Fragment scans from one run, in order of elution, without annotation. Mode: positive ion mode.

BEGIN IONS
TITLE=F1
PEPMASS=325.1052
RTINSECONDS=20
105.0334 11
106.0506 21
109.0277 12
120.0638 11
121.0373 16
127.0375 40
130.0478 18
145.0506 32
163.0610 41
164.0620 20
166.0855 17
192.0749 16
195.1201 11
267.2666 30
268.2678 16
285.2802 100
286.2824 14
303.2892 26
END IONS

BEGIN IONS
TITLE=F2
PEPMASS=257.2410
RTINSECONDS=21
88.8865 15
130.0492 100
131.0541 19
153.1264 23
163.0728 27
164.0791 18
191.0424 17
200.0469 15
211.9101 23
214.1096 19
215.1961 17
219.2163 15
222.0864 18
223.1280 15
237.1789 19
239.1325 37
239.2348 15
255.0385 16
END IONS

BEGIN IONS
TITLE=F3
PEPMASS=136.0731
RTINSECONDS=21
93.0459 13
94.0427 6
95.0594 13
95.9261 6
116.0345 13
118.0355 8
119.0464 6
120.0441 6
121.0389 100
121.0876 6
125.0376 8
134.0447 10
136.0748 21
END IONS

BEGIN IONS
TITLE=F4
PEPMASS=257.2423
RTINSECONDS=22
99.1184 9
105.0325 8
110.9752 10
117.0905 10
121.0395 7
130.0487 55
159.1330 8
160.9540 8
162.0126 8
163.0748 12
168.0013 9
218.9014 8
227.1493 7
233.1210 8
237.2215 7
238.1382 8
239.1233 11
257.2458 100
END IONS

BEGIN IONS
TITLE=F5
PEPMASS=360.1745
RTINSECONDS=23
105.0337 18
123.0404 3
136.0782 5
139.0488 3
163.0751 100
164.0782 22
182.0804 5
197.0717 3
199.0919 3
212.9852 3
219.0602 3
231.0852 3
280.0593 3
281.0783 3
315.1236 3
339.0344 3
343.1531 8
344.1557 4
END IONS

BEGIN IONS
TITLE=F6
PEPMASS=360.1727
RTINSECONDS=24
105.0326 21
106.0356 4
136.0729 2
144.9620 3
157.9914 2
159.0703 2
162.1392 2
163.0741 100
164.0787 10
174.0488 2
182.0806 6
183.0917 2
192.0385 2
273.1026 3
296.2027 3
302.0862 2
343.1486 6
357.1569 2
END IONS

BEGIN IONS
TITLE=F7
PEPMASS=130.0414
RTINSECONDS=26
114.0414 100
128.0142 84
END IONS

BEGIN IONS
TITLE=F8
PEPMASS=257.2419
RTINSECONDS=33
103.0756 6
109.1023 4
117.0926 3
119.0897 5
125.0954 4
135.1148 4
136.0779 4
150.1322 3
159.1379 4
163.1482 4
164.1528 4
181.1651 4
187.1694 10
215.2009 8
218.8571 4
229.9293 4
239.0624 4
257.2455 100
END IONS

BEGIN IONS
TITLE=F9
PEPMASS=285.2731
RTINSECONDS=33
111.1169 46
113.0604 46
123.1180 48
131.1076 48
145.1247 62
148.9943 44
149.1326 100
187.1677 65
195.1742 65
195.9344 50
202.1952 50
209.1924 48
215.2193 54
247.2427 62
248.2470 52
248.8060 50
265.2489 94
273.1024 50
END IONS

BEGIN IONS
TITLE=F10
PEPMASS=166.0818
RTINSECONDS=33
88.0226 5
91.0533 5
93.0657 6
103.0536 16
105.0660 5
106.0710 6
108.9425 6
119.0701 6
120.0800 100
121.0848 15
125.9841 5
131.0465 8
137.0508 5
148.0203 6
149.9617 10
155.9910 5
164.0754 9
166.0852 49
END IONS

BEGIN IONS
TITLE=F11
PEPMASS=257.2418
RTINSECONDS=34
101.0556 34
103.0750 53
117.0925 51
123.1131 37
124.0856 34
125.0939 52
139.1136 55
149.1351 68
150.1200 36
153.1291 41
163.0738 100
187.1718 47
192.1679 34
195.0449 34
208.0724 34
223.0061 36
237.2186 47
239.1260 71
END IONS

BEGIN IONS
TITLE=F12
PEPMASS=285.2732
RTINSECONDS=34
99.0431 5
123.1185 6
149.1156 5
155.1801 6
163.1473 8
173.1554 5
194.0632 5
201.1901 5
204.0683 5
205.1708 5
216.0192 5
219.1955 5
221.1189 5
227.0383 6
241.1110 5
243.2552 6
248.2419 6
285.2765 100
END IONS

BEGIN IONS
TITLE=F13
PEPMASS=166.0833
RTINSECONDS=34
102.0414 3
103.0526 38
105.0313 4
106.0423 4
109.0297 3
118.0635 4
120.0802 100
121.0847 11
125.9173 4
132.0508 4
145.0505 3
149.0582 9
149.1149 6
151.0911 4
157.0531 4
164.0768 5
164.1019 4
166.0854 53
END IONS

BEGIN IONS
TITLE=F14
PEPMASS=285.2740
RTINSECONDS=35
111.0778 5
113.1302 4
115.0734 5
129.0916 4
131.1053 5
160.1467 6
163.0721 6
185.1581 5
193.1089 5
205.1803 5
211.0571 5
243.2295 8
244.2330 8
245.0726 5
266.2627 5
271.1870 5
283.1487 5
285.2769 100
END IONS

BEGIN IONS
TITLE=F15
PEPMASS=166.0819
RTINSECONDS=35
91.0514 8
93.0600 3
103.0531 21
104.0596 4
105.0331 3
106.0362 3
119.9112 3
120.0805 100
121.0835 11
125.9857 4
127.0442 4
131.0471 11
141.9828 4
143.9944 4
149.0584 8
149.1235 4
164.0866 3
166.0848 37
END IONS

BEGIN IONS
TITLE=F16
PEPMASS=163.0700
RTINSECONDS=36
103.0514 13
105.0329 34
105.0537 8
116.0480 9
120.0800 51
126.0467 9
127.0737 6
130.0557 8
131.0490 6
133.0314 8
133.0635 6
139.9809 7
141.0202 7
142.9605 8
149.1764 8
150.0494 7
163.0737 100
END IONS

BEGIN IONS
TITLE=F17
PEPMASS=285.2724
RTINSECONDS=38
103.0743 68
111.1120 71
121.1008 78
149.0672 71
163.0749 59
171.0974 59
173.1476 54
183.0980 95
187.1657 100
195.2144 56
201.1833 68
213.1187 63
220.8884 66
224.2103 100
229.2124 93
247.2441 100
265.2509 98
283.2578 56
END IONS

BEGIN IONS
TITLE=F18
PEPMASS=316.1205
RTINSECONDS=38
105.0330 49
107.0418 7
109.0629 6
114.0520 7
120.0857 6
140.9896 6
148.8730 6
149.0585 100
150.0631 15
154.1318 7
210.9128 6
239.1302 6
257.9775 7
269.0990 7
270.0914 6
295.8948 6
299.0598 6
299.1836 12
END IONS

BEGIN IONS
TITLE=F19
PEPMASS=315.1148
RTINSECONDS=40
90.9432 6
105.0303 26
106.0389 6
120.0811 6
133.0658 6
149.0589 100
150.0613 13
151.0633 8
157.0833 5
165.0354 6
166.0829 5
187.0920 5
197.0631 6
202.1867 6
241.0338 6
261.0905 5
268.1864 6
277.2215 6
END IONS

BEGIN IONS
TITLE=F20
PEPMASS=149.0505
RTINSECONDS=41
100.9896 18
103.0924 21
105.0336 100
107.0581 16
110.0075 36
121.0547 22
127.0105 25
131.0480 37
132.0023 34
138.0493 19
143.1102 16
147.0784 20
END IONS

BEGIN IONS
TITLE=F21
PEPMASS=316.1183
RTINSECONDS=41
105.0321 32
120.0789 5
127.9690 6
149.0590 100
150.0625 27
151.0568 5
166.0867 5
166.9616 5
177.0886 12
184.1044 5
226.9632 6
228.0908 6
229.0046 6
282.1690 5
299.0114 5
300.0368 5
314.1745 7
314.2168 6
END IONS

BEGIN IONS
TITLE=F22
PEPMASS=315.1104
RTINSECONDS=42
92.9890 4
105.0321 24
106.0355 6
107.0499 3
127.9983 4
149.0595 100
150.0633 10
155.0314 4
174.0905 4
174.8994 5
178.0901 3
180.1496 4
183.1050 4
192.0162 3
226.9633 4
227.0262 4
246.9997 4
272.0453 4
END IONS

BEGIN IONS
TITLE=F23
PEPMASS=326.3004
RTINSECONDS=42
105.0700 8
118.0634 6
149.1363 8
153.0918 7
169.0877 8
179.1796 10
181.0848 6
187.0621 6
249.2523 17
262.9023 7
266.2558 7
267.2681 50
268.2688 9
285.2773 100
286.2812 23
300.3055 7
303.2911 37
304.2906 7
END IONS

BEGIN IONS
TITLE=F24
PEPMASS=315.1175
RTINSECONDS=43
105.0324 30
106.0361 6
147.0422 6
149.0583 100
149.0851 8
150.0608 29
157.0878 7
165.0531 6
183.1007 7
215.0208 6
221.0862 7
272.1961 7
272.2748 7
285.7268 7
299.1145 5
END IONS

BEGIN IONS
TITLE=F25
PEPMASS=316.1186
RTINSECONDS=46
105.0316 37
106.0341 6
132.0974 4
137.9419 6
149.0088 8
149.0591 100
149.0914 5
150.0615 28
151.0608 6
158.0038 6
177.0516 5
181.0715 5
229.1611 4
263.0861 4
298.1698 5
306.1808 4
END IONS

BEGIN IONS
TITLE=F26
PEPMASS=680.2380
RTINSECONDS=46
105.0333 6
219.0836 5
261.1066 6
337.1030 44
338.1088 17
344.0310 6
365.1350 100
366.1374 20
367.1468 7
413.1460 5
435.9411 5
474.1710 6
637.5460 5
END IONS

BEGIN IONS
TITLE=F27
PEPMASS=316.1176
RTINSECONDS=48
105.0333 11
127.0060 6
149.0587 100
150.0611 22
151.0593 5
173.9804 6
183.1184 6
185.0823 6
186.9343 5
206.0411 6
209.0428 6
219.1218 6
232.0231 6
239.1392 5
257.2433 6
268.1343 5
276.2557 5
281.2447 6
END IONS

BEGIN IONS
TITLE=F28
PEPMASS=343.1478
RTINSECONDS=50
105.0333 25
126.0534 4
137.1305 4
159.0326 4
163.0749 100
163.1035 5
164.0772 15
181.0790 4
185.0364 4
185.0742 4
197.0464 5
232.8780 4
251.0030 4
256.0394 4
281.0881 5
284.9646 4
322.1323 4
323.1608 4
END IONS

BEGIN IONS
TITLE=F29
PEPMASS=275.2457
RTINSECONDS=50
103.0730 18
104.0799 14
117.0869 7
130.9301 8
131.1051 7
135.1102 7
153.1312 9
171.0349 6
175.0415 9
184.9390 7
189.0415 7
195.1698 7
219.2101 9
241.2191 9
257.2458 100
258.2490 30
272.9151 7
273.1024 7
END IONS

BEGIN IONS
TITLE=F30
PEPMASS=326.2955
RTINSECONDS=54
103.0743 7
123.1188 8
131.1063 7
166.9975 8
173.1490 10
182.0868 8
193.1916 10
195.1716 8
215.2004 8
239.8591 8
261.7108 9
265.2503 19
267.2657 25
268.2685 10
285.2772 100
286.2802 48
303.2878 18
304.2879 15
END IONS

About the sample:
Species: Homo sapiens
Instrument: maXis
Study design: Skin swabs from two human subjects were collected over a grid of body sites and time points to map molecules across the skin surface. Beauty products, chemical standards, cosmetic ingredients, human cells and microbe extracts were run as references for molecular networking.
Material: skin swab
Data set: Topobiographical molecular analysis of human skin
